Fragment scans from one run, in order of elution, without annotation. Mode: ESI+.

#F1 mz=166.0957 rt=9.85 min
Strong, 25-60%: 148.088
Very strong, >60%: 110.072; 124.085; 149.075; 80.951

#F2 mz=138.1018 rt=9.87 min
Medium, 5-25%: 110.069
Very strong, >60%: 138.102

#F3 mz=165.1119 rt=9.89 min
Medium, 5-25%: 124.047; 125.085
Very strong, >60%: 148.085; 124.086

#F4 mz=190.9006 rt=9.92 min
Strong, 25-60%: 149.934
Very strong, >60%: 175.088

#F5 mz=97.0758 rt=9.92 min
Very strong, >60%: 97.080

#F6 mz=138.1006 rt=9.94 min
Weak, <5%: 121.074; 122.108
Very strong, >60%: 138.103

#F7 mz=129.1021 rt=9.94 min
Weak, <5%: 128.950
Medium, 5-25%: 128.143; 128.083; 129.149
Very strong, >60%: 129.102

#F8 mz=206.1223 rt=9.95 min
Medium, 5-25%: 90.976; 178.118
Strong, 25-60%: 162.093; 124.086; 174.114; 204.149; 164.132; 190.083; 148.072
Very strong, >60%: 136.087; 189.099; 182.999; 167.081

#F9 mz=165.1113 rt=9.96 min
Medium, 5-25%: 134.947; 147.957; 130.904; 124.085; 125.081; 118.953; 153.953
Strong, 25-60%: 134.961; 154.972; 119.958; 135.970; 142.044; 96.936
Very strong, >60%: 165.107

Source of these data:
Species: Homo sapiens
Mass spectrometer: maXis
Study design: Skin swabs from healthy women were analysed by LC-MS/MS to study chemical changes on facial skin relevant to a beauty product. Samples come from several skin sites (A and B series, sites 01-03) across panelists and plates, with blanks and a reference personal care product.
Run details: material: facial skin swab; extract: ethanol-water 1:1; method: C18 reverse phase, ESI positive, maXis; clinical group: healthy
Data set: Shiseido skin samples
Repository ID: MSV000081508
